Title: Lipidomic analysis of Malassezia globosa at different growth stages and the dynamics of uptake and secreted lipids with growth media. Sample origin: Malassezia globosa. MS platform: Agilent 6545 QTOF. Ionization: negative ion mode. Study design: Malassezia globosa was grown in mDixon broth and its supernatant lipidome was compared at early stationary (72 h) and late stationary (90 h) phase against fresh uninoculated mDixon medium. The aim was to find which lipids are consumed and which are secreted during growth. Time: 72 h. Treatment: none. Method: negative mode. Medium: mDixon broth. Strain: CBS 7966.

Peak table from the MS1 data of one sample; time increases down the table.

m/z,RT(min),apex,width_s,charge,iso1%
312.173,17.71,9.8e2,16,-,-
162.007,17.72,1.0e3,3,-,-
447.314,17.72,1.0e3,4,-,-
156.014,17.72,1.6e3,12,-,-
445.318,17.72,1.5e3,14,-,-
187.004,17.73,1.9e3,8,-,-
558.320,17.74,9.9e2,3,-,-
160.008,17.75,1.1e3,7,-,-
755.625,17.75,9.5e2,12,-,-
231.013,17.75,9.0e2,7,-,-
457.299,17.75,1.2e3,3,-,-
172.009,17.75,8.9e2,4,-,-
202.999,17.76,1.0e3,7,-,-
275.170,17.77,1.1e3,2,-,-
175.873,17.77,9.4e2,6,-,-
1027.870,17.77,9.7e2,12,-,-
294.182,17.77,8.8e2,10,-,-
186.007,17.80,1.5e3,12,-,-
220.027,17.80,9.7e2,11,-,-
474.309,17.80,9.4e2,2,-,-
116.025,17.81,1.0e3,4,-,-
309.175,17.81,9.0e2,23,-,-
501.306,17.81,1.1e3,13,-,-
193.012,17.81,9.6e2,4,-,-
490.322,17.82,9.1e2,3,-,-
161.005,17.83,1.0e3,3,-,-
176.020,17.84,8.9e2,3,-,-
219.028,17.85,1.6e3,2,-,-
452.296,17.85,1.0e3,18,-,-
1028.162,17.85,9.9e2,7,1,61
337.207,17.86,1.8e3,12,-,-
148.008,17.86,1.6e3,5,-,-
490.315,17.86,1.5e3,10,-,-
326.189,17.86,1.1e3,11,-,-
218.052,17.86,1.0e3,7,-,-
149.004,17.86,1.7e3,4,-,-
1330.317,17.86,1.5e3,5,-,-
1275.307,17.87,1.4e3,4,1,85
1332.315,17.87,1.4e3,4,1,72
1026.164,17.87,1.3e3,6,1,87
118.000,17.87,9.2e2,8,-,-
1231.315,17.87,1.8e3,4,-,-
1347.310,17.88,1.1e3,5,-,-
1331.315,17.88,1.4e3,5,-,-
1329.317,17.88,1.3e3,5,-,-
1287.306,17.88,1.1e3,3,1,81
1274.305,17.88,9.0e2,5,-,-
248.971,17.89,1.8e3,6,-,-
416.326,17.89,1.7e3,7,-,-
1025.165,17.89,1.2e3,5,-,-
173.010,17.89,1.0e3,7,-,-
1278.306,17.90,9.2e2,5,-,-
1290.304,17.90,9.1e2,5,-,-
1235.312,17.90,9.1e2,5,-,-
231.015,17.90,8.8e2,10,-,-
503.322,17.90,1.2e3,3,-,-
201.056,17.90,8.8e2,3,-,-
128.999,17.92,1.4e3,6,-,-
474.313,17.93,9.6e2,23,-,-
1274.255,17.94,9.9e2,6,1,76
1271.256,17.95,1.5e3,5,1,84
174.024,17.95,1.0e3,9,-,-
247.023,17.95,9.5e2,3,-,-
172.009,17.96,9.9e2,4,-,-
192.015,17.96,9.9e2,14,-,-
490.314,17.97,1.0e3,10,-,-
247.027,17.97,1.1e3,3,-,-
177.002,17.98,1.0e3,8,-,-
193.011,17.98,9.3e2,5,-,-
191.016,17.98,1.6e3,9,-,-
186.007,17.99,1.2e3,6,-,-
116.928,18.00,1.3e3,4,-,-
501.328,18.00,1.2e3,6,-,-
160.009,18.00,1.0e3,3,-,-
245.026,18.00,9.3e2,5,-,-
246.065,18.01,8.8e2,13,-,-
173.011,18.01,1.2e3,2,-,-
128.002,18.02,9.7e2,25,-,-
504.322,18.03,8.8e2,6,-,-
1158.170,18.04,1.2e3,16,-,-
161.004,18.05,1.1e3,4,-,-
189.023,18.06,1.1e3,2,-,-
558.332,18.06,1.3e3,15,-,-
665.553,18.06,1.2e3,7,-,-
142.924,18.06,1.1e3,2,-,-
176.020,18.06,9.3e2,20,-,-
505.324,18.06,9.1e2,2,-,-
129.002,18.07,1.0e3,3,-,-
529.326,18.07,1.3e3,3,-,-
475.308,18.08,1.1e3,10,-,-
234.026,18.10,1.6e3,7,-,-
116.025,18.10,1.1e3,8,-,-
1217.136,18.11,1.6e3,15,-,-
340.204,18.11,1.1e3,7,-,-
501.323,18.11,9.2e2,13,-,-
116.921,18.11,8.8e2,5,-,-
490.323,18.12,1.2e3,8,1,36
233.028,18.12,9.9e2,6,-,-
173.008,18.12,8.9e2,6,-,-
132.013,18.12,1.6e3,4,-,-
175.022,18.12,1.3e3,4,-,-
684.550,18.12,1.0e3,7,-,-
177.017,18.12,1.0e3,8,-,-
501.308,18.13,9.8e2,12,-,-
753.537,18.13,9.4e2,3,-,-
533.315,18.13,8.9e2,16,-,-
783.546,18.13,1.0e3,6,1,65
461.330,18.14,1.5e3,6,-,-
105.017,18.14,1.2e3,7,-,-
504.322,18.15,9.3e2,31,-,-
560.323,18.15,9.0e2,2,-,-
172.830,18.16,1.3e3,5,-,-
339.328,18.16,1.1e3,7,-,-
248.006,18.16,8.9e2,4,-,-
218.014,18.16,8.8e2,6,-,-
462.314,18.17,1.6e3,16,-,-
104.001,18.17,1.5e3,4,-,-
118.997,18.17,1.5e3,2,-,-
220.028,18.17,1.3e3,3,-,-
139.007,18.18,1.8e3,16,-,-
192.015,18.18,1.1e3,5,-,-
557.335,18.18,8.9e2,35,-,-
428.308,18.18,1.3e3,4,-,-
505.318,18.19,8.7e2,25,-,-
154.984,18.21,9.6e2,7,-,-
247.025,18.23,1.1e3,8,-,-
202.999,18.23,1.0e3,1,-,-
218.053,18.24,1.0e3,11,-,-
501.307,18.24,1.0e3,5,-,-
128.998,18.24,1.6e3,3,-,-
104.001,18.24,1.4e3,3,-,-
1221.133,18.24,9.6e2,18,1,69
297.153,18.26,9.1e2,4,-,-
201.023,18.27,1.3e3,12,-,-
146.012,18.27,1.8e3,5,-,-
558.331,18.27,1.6e3,14,-,-
502.326,18.27,1.3e3,5,-,-
1279.100,18.27,1.2e3,6,-,-
173.010,18.27,9.6e2,3,-,-
532.320,18.28,1.4e3,46,-,-
560.331,18.29,1.1e3,5,-,-
134.865,18.30,1.3e3,8,-,-
160.009,18.30,9.9e2,9,-,-
145.049,18.31,1.3e3,7,-,-
162.007,18.31,9.4e2,7,-,-
474.312,18.31,8.9e2,17,-,-
176.020,18.32,1.0e3,7,-,-
461.331,18.35,1.2e3,8,-,-
172.830,18.35,1.1e3,10,-,-
217.013,18.35,1.0e3,8,-,-
129.003,18.35,9.6e2,3,-,-
247.061,18.36,1.4e3,8,-,-
452.296,18.36,9.3e2,10,-,-
533.322,18.36,9.1e2,2,-,-
246.065,18.37,1.1e3,10,-,-
247.023,18.37,1.0e3,3,-,-
175.874,18.38,1.1e3,12,-,-
593.131,18.38,8.9e2,6,-,-
249.021,18.40,1.5e3,6,-,-
129.003,18.40,1.1e3,8,-,-
490.324,18.40,1.0e3,3,-,-
1277.103,18.40,8.8e2,17,-,-
201.056,18.40,8.8e2,21,-,-
490.317,18.41,1.2e3,33,-,-
312.173,18.42,1.0e3,5,-,-
1036.995,18.42,8.9e2,23,-,-
118.000,18.42,1.4e3,3,-,-
218.030,18.43,1.1e3,4,-,-
501.307,18.44,1.1e3,5,-,-
1425.343,18.45,1.0e3,5,1,79
457.302,18.45,9.9e2,5,-,-
1509.340,18.45,9.2e2,5,-,-
189.022,18.45,9.0e2,9,-,-
1421.345,18.45,1.6e3,4,-,-
1220.134,18.45,1.4e3,8,-,-
167.038,18.45,1.0e3,5,-,-
443.321,18.45,1.0e3,7,-,-
1278.103,18.45,8.9e2,22,-,-
1217.136,18.46,1.6e3,7,1,116
224.029,18.46,1.5e3,4,-,-
1462.342,18.46,1.4e3,4,-,-
206.013,18.46,1.2e3,3,-,-
241.058,18.47,1.5e3,4,-,-
297.048,18.47,1.2e3,4,-,-
1376.340,18.47,1.0e3,3,-,-
1437.339,18.47,1.0e3,4,1,88
1422.346,18.47,1.6e3,5,1,95
201.023,18.47,1.3e3,5,-,-
1492.351,18.47,1.1e3,5,1,111
220.027,18.47,9.2e2,17,-,-
1507.349,18.47,9.1e2,4,-,-
176.020,18.47,9.1e2,17,-,-
149.007,18.48,2.0e3,7,-,-
218.929,18.48,1.8e3,7,-,-
225.026,18.48,1.1e3,4,-,-
1211.289,18.48,1.1e3,5,1,114
119.025,18.48,9.6e2,4,-,-
193.011,18.49,1.3e3,5,-,-
173.010,18.49,1.3e3,2,-,-
1491.351,18.49,9.5e2,5,-,-
249.020,18.53,1.2e3,7,-,-
172.830,18.53,1.1e3,11,-,-
132.013,18.53,1.8e3,7,-,-
186.956,18.55,1.2e3,10,-,-
415.323,18.56,1.5e3,11,-,-
475.307,18.56,1.1e3,12,-,-
474.313,18.56,1.0e3,10,-,-
1157.169,18.57,1.6e3,6,-,-
218.053,18.57,1.1e3,12,-,-
219.028,18.57,1.0e3,11,-,-
246.065,18.57,9.4e2,8,-,-
118.001,18.57,9.4e2,4,-,-
297.153,18.57,9.3e2,5,-,-
461.329,18.58,1.5e3,6,-,-
560.330,18.58,1.2e3,8,-,-
116.025,18.58,1.1e3,4,-,-
559.328,18.58,1.7e3,7,-,-
1159.169,18.58,1.5e3,7,-,-
1161.167,18.58,1.2e3,2,-,-
206.016,18.58,9.6e2,10,-,-
501.325,18.59,9.8e2,10,-,-
246.026,18.60,9.1e2,13,-,-
104.021,18.60,1.2e3,3,-,-
177.002,18.60,9.7e2,14,-,-
335.013,18.62,1.1e3,4,-,-
503.318,18.62,9.1e2,3,-,-
207.011,18.63,1.3e3,18,-,-
174.024,18.63,9.6e2,11,-,-
221.024,18.63,1.4e3,2,-,-
1220.135,18.65,1.8e3,9,-,-
461.331,18.65,1.3e3,3,-,-
160.009,18.65,1.0e3,15,-,-
161.005,18.65,9.3e2,9,-,-
163.003,18.66,1.2e3,2,-,-
173.010,18.66,9.5e2,11,-,-
192.015,18.67,9.2e2,15,-,-
155.017,18.68,1.0e3,6,-,-
1158.169,18.69,1.5e3,7,-,-
218.031,18.69,1.2e3,6,-,-
1221.133,18.69,1.1e3,13,-,-
490.320,18.69,1.0e3,8,-,-
248.960,18.69,1.0e3,4,-,-
102.005,18.69,9.5e2,9,-,-
277.036,18.70,9.4e2,5,-,-
326.187,18.70,9.4e2,6,-,-
1159.168,18.70,1.7e3,5,1,78
461.332,18.70,1.1e3,2,-,-
826.631,18.70,9.1e2,6,-,-
213.016,18.72,9.4e2,3,-,-
186.007,18.73,1.8e3,6,-,-
233.030,18.74,1.0e3,12,-,-
429.268,18.74,8.8e2,6,-,-
128.998,18.75,1.4e3,8,-,-
501.305,18.76,1.0e3,7,-,-
232.012,18.77,1.7e3,6,-,-
204.997,18.77,1.3e3,5,-,-
157.011,18.77,9.5e2,3,-,-
145.049,18.78,1.2e3,5,-,-
543.317,18.78,1.1e3,9,1,50
339.329,18.78,9.2e2,4,-,-
857.727,18.78,8.8e2,9,1,80
1349.323,18.78,1.0e3,6,1,102
747.618,18.78,9.8e2,9,-,-
173.006,18.78,9.3e2,3,-,-
233.009,18.79,1.5e3,12,-,-
1419.333,18.79,9.3e2,4,1,77
399.314,18.79,9.0e2,5,-,-
115.001,18.79,8.8e2,3,-,-
201.056,18.79,8.8e2,5,-,-
1403.336,18.80,1.1e3,5,1,94
1305.335,18.80,1.6e3,5,1,105
452.296,18.81,1.3e3,12,-,-
444.355,18.82,1.1e3,2,-,-
297.244,18.82,8.9e2,6,-,-
1389.324,18.83,8.9e2,5,-,-
1345.273,18.85,2.0e3,6,-,-
1232.278,18.87,1.4e3,4,1,85
248.971,18.87,1.2e3,28,-,-
1346.276,18.87,2.0e3,5,1,93
825.630,18.87,1.5e3,10,-,-
1349.273,18.87,1.0e3,6,1,63
1344.277,18.87,8.9e2,5,-,-
173.009,18.88,1.1e3,3,-,-
102.006,18.88,9.4e2,5,-,-
297.048,18.89,1.2e3,3,-,-
461.331,18.89,9.1e2,3,-,-
1157.169,18.89,1.3e3,7,-,-
284.269,18.89,1.2e3,4,-,-
173.006,18.90,9.3e2,7,-,-
219.029,18.91,1.2e3,5,-,-
172.830,18.91,1.1e3,3,-,-
123.902,18.92,9.7e2,15,-,-
462.330,18.93,9.6e2,6,-,-
416.326,18.94,1.7e3,2,-,-
220.027,18.94,1.0e3,12,-,-
165.041,18.95,1.9e3,3,-,-
265.149,18.95,1.4e3,16,-,-
190.019,18.96,1.7e3,6,-,-
149.005,18.96,1.5e3,3,-,-
207.010,18.96,1.1e3,7,-,-
217.013,18.96,9.6e2,10,-,-
163.004,18.99,1.8e3,3,-,-
116.025,19.00,9.2e2,5,-,-
139.007,19.00,1.8e3,4,-,-
297.154,19.00,8.8e2,26,-,-
216.016,19.02,1.0e3,7,-,-
191.015,19.05,1.5e3,9,-,-
415.321,19.05,1.5e3,35,-,-
556.373,19.06,8.9e2,12,-,-
249.021,19.06,1.1e3,16,-,-
218.928,19.07,1.8e3,6,-,-
461.330,19.08,1.3e3,6,-,-
193.011,19.08,1.1e3,9,-,-
458.317,19.08,8.9e2,6,-,-
413.309,19.08,9.4e2,12,-,-
201.021,19.10,1.2e3,8,-,-
142.925,19.10,1.0e3,13,-,-
116.026,19.11,1.1e3,4,-,-
761.600,19.11,8.8e2,3,-,-
248.973,19.12,1.2e3,2,-,-
502.322,19.12,1.0e3,10,-,-
475.308,19.12,9.1e2,14,-,-
234.026,19.13,1.4e3,8,-,-
560.330,19.14,1.2e3,4,-,-
132.867,19.14,1.0e3,15,-,-
857.727,19.14,8.9e2,13,-,-
146.012,19.14,1.9e3,3,-,-
418.325,19.14,1.3e3,8,-,-
235.023,19.14,1.1e3,4,-,-
134.865,19.14,9.2e2,4,-,-
175.874,19.16,9.7e2,10,-,-
297.154,19.16,9.1e2,5,-,-
219.029,19.16,1.1e3,8,-,-
428.307,19.17,1.1e3,2,-,-
129.021,19.18,1.8e3,2,-,-
1310.126,19.18,1.4e3,5,-,-
162.007,19.18,1.2e3,3,-,-
457.317,19.18,9.1e2,3,-,-
501.308,19.19,1.3e3,4,-,-
1311.125,19.19,1.1e3,5,1,78
529.322,19.19,1.0e3,15,-,-
218.052,19.19,8.8e2,4,-,-
1248.221,19.20,9.4e2,7,1,83
607.459,19.20,9.3e2,11,-,-
297.048,19.21,1.2e3,4,-,-
248.023,19.21,9.7e2,8,-,-
248.961,19.21,9.3e2,2,-,-
149.008,19.22,1.5e3,5,-,-
177.002,19.22,9.1e2,3,-,-
241.058,19.23,1.6e3,5,-,-
224.029,19.23,1.6e3,5,-,-
1495.365,19.23,1.3e3,5,1,134
1536.360,19.23,1.4e3,5,-,-
225.025,19.23,9.6e2,6,-,-
1497.361,19.24,1.7e3,4,1,69
112.007,19.24,1.1e3,7,-,-
558.331,19.24,1.4e3,37,-,-
1469.366,19.24,1.2e3,4,1,124
557.370,19.26,1.1e3,40,-,-
446.320,19.26,9.0e2,15,-,-
217.034,19.26,8.7e2,4,-,-
1503.155,19.26,9.2e2,26,-,-
502.324,19.28,1.1e3,6,-,-
1097.204,19.28,9.8e2,8,-,-
175.021,19.28,9.7e2,10,-,-
1100.200,19.28,8.9e2,5,-,-
458.318,19.29,9.8e2,8,-,-
219.049,19.29,1.7e3,2,-,-
501.309,19.29,1.1e3,4,-,-
240.061,19.29,1.1e3,3,-,-
216.015,19.29,9.7e2,10,-,-
1099.201,19.30,1.1e3,9,-,-
490.317,19.30,1.3e3,17,-,-
1098.202,19.32,1.2e3,10,-,-
118.001,19.32,9.5e2,7,-,-
201.022,19.33,1.0e3,24,-,-
118.996,19.33,1.4e3,4,-,-
248.971,19.34,1.4e3,5,-,-
104.001,19.34,1.4e3,6,-,-
189.023,19.34,9.4e2,10,-,-
218.031,19.34,1.8e3,2,-,-
294.182,19.35,1.0e3,4,-,-
312.172,19.35,8.7e2,7,-,-
309.175,19.36,1.0e3,6,-,-
1285.308,19.36,1.5e3,3,1,104
1288.308,19.37,1.0e3,4,1,58
457.298,19.38,1.4e3,13,-,-
192.015,19.38,8.9e2,4,-,-
155.017,19.38,9.5e2,2,-,-
1287.307,19.39,9.4e2,5,-,-
116.928,19.40,1.9e3,2,-,-
453.290,19.40,1.1e3,3,-,-
503.321,19.40,1.0e3,13,-,-
249.023,19.40,9.6e2,2,-,-
461.330,19.41,1.3e3,10,-,-
429.304,19.41,1.5e3,26,-,-
129.003,19.43,9.5e2,3,-,-
1278.103,19.43,1.1e3,2,-,-
139.007,19.47,1.7e3,12,-,-
148.008,19.47,1.2e3,3,-,-
